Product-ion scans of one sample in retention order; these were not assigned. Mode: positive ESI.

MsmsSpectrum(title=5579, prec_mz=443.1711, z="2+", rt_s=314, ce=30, mz=[107.0856,119.0855,135.0803,136.0839,172.9749,175.0249,175.5274,176.0229,195.5386,202.9849,209.0111,235.0273,244.0115,277.0234,307.0475,337.0587,349.0415,471.1346], intensity=[124,745,1000,71,48,663,78,59,74,62,82,49,50,49,47,52,282,49])

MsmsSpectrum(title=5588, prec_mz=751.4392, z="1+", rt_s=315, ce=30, mz=[437.1932,438.1964], intensity=[1000,64])

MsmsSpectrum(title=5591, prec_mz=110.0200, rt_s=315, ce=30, mz=[42.0338,68.9933,69.9936,77.9987,78.9989,83.9968,87.0040,88.0042,89.0082,90.0083,97.0095,98.0136,99.0137,110.0200], intensity=[210,60,50,451,350,31,326,715,317,66,67,122,29,1000])

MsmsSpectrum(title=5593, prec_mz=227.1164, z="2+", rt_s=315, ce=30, mz=[57.0699,69.0699,71.0855,81.0700,83.0855,86.0965,95.0854,99.0803,100.1121,153.0207,185.0110,186.0898,189.0059,199.0256,206.6035,209.1650,212.0218,283.1199], intensity=[67,62,201,61,80,70,56,152,1000,171,107,67,69,80,58,345,56,72])

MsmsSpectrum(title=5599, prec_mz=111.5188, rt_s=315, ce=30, mz=[42.0338,69.9936,70.9916,78.9989,79.9967,83.9968,84.9944,88.0042,89.0019,91.0091,93.0018,97.9997,98.9974,100.0140], intensity=[273,123,42,1000,399,368,142,613,245,109,59,110,50,76])

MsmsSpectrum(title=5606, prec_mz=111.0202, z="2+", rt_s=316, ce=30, mz=[69.9936,78.9990,79.9966,83.9968,88.0042,90.5069,91.0090,91.5046,99.5122,100.0139,100.5099,111.0202,115.9641,133.9747,138.9799], intensity=[79,456,47,157,279,1000,64,95,663,48,48,566,121,65,92])

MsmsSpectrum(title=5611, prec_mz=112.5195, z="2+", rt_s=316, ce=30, mz=[55.0179,70.9914,79.9967,80.9954,84.9945,89.0020,90.0008,91.5047,92.0059,92.5033,100.5099,101.0111,101.5088,112.5190,117.9595,132.5312,135.9700,140.9755], intensity=[196,58,458,77,135,381,56,1000,95,154,730,74,109,79,145,86,78,94])

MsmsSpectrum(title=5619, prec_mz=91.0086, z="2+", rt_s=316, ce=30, mz=[78.9990,96.7726], intensity=[975,1000])

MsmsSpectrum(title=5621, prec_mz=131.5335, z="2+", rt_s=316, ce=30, mz=[69.9936,78.9989,86.0964,88.0042,90.5069,91.0088,91.5046,99.5122,100.0140,100.5098,111.0202,111.5218,112.0179,115.9641,131.5334,138.9800], intensity=[43,155,314,142,970,59,111,743,48,87,1000,87,110,43,107,43])

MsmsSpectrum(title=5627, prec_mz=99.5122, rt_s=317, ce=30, mz=[58.0291,69.0336,72.0445,82.0653], intensity=[1000,919,467,698])

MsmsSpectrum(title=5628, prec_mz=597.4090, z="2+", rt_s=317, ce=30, mz=[131.0701,133.0860,134.0898,155.0700,177.1123,279.2328,280.2347,283.1753,309.2790,310.2819], intensity=[40,443,48,75,127,60,51,88,1000,182])

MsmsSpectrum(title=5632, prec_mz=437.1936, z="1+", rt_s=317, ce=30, mz=[303.1201,437.1929], intensity=[20,1000])

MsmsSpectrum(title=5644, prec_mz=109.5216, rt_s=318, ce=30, mz=[42.0338,68.9935,77.0011,77.9988,82.9966,87.0041,89.0083,90.0087,98.0136], intensity=[180,99,68,1000,76,636,525,46,228])

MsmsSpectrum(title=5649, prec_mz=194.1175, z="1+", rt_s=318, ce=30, mz=[44.9503,46.9815,58.0651,89.0594,89.9382,94.9791,135.0441,166.0860,179.0937,194.1174], intensity=[12,14,68,15,12,15,173,112,47,1000])

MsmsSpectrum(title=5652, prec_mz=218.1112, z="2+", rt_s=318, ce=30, mz=[57.0699,67.0544,69.0700,81.0698,95.0856,116.9719,135.9262,139.9881,154.0159,155.0410,174.0667,181.0747,185.0103,188.0825,198.0060,199.0262,216.0179,239.0317], intensity=[330,276,1000,358,350,372,379,227,357,287,334,252,303,217,408,306,444,326])

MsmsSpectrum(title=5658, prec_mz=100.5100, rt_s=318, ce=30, mz=[59.0604,60.0444], intensity=[1000,103])

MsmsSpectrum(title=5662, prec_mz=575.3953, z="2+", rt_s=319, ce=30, mz=[123.1171,133.0861,155.0704,177.1123,309.2790,310.2826,334.2411,352.2514], intensity=[57,239,44,69,1000,157,45,64])

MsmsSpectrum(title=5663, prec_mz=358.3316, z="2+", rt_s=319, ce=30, mz=[81.0701,115.9640,117.9595,130.0023,134.0819,156.9910,158.9858,286.3106,312.3257,340.3191,358.3313], intensity=[8,30,36,5,6,10,9,32,69,7,1000])

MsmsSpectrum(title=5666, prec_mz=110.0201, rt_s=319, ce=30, mz=[42.0338,68.9934,69.9936,77.9987,78.9989,83.9968,87.0040,88.0042,89.0083,90.0083,97.0095,98.0136,99.0139,110.0200], intensity=[207,63,53,445,349,36,298,665,285,64,47,132,28,1000])

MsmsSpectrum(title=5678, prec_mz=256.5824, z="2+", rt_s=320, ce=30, mz=[79.0542,107.0856,135.0804,136.0835,155.9952,172.9742,202.9849,209.0106], intensity=[122,71,1000,74,49,119,49,97])

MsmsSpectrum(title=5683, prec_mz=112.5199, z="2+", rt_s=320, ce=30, mz=[70.9914,79.9967,80.9954,84.9945,89.0019,90.0008,91.5046,92.0059,92.5033,100.5099,101.0108,101.5086,112.5189,117.9594,132.5309,135.9700,140.9755], intensity=[75,488,67,119,333,48,1000,112,156,721,80,110,103,129,48,68,93])

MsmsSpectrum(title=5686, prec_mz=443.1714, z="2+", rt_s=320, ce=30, mz=[119.0856,129.0546,135.0804,136.0841,153.0116,172.9745,173.5254,175.0249,175.5266,195.5382,202.9844,209.0103,337.0592,349.0428], intensity=[535,44,859,52,69,49,57,1000,111,232,81,48,53,246])

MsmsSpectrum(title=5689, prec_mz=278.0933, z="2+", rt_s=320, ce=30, mz=[79.0541,107.0855,135.0804,136.0838,174.9699,211.0053], intensity=[65,45,1000,188,74,52])

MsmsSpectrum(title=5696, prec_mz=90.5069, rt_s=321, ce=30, mz=[44.0495,78.9991], intensity=[1000,52])

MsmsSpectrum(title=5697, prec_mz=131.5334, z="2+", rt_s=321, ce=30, mz=[78.9989,86.0964,88.0042,90.5069,91.0088,91.5046,99.5121,100.0140,100.5098,111.0201,111.5218,112.0178,115.9639,131.5333], intensity=[153,321,148,956,66,107,750,45,78,1000,89,115,46,104])

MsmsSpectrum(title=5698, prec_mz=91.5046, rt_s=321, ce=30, mz=[44.0494,45.0529,47.9176], intensity=[1000,1000,734])

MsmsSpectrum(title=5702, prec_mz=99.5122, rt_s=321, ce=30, mz=[44.9188,58.0289,69.0335,82.0648,83.0857], intensity=[438,791,1000,633,630])

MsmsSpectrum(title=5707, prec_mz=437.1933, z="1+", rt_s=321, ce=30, mz=[303.1204,437.1930], intensity=[10,1000])

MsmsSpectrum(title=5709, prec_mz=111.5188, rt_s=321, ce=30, mz=[42.0338,69.9936,70.9918,78.9990,79.9967,83.9968,84.9944,88.0042,89.0019,91.0088,93.0019,98.0001,100.0139], intensity=[270,128,49,1000,360,310,131,602,228,117,41,115,62])

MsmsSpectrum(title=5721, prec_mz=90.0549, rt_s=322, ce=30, mz=[44.0495,90.0550], intensity=[1000,649])

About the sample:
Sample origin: Lacticaseibacillus casei
Mass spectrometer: Thermo Orbitrap Exploris 120
This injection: treatment: hydrogen peroxide oxidative stress; material: bacterial cells; genotype: wild type; dose: 1.5 mM; medium: MRS; method: positive ion mode, reversed phase; time: 2 hours
Title: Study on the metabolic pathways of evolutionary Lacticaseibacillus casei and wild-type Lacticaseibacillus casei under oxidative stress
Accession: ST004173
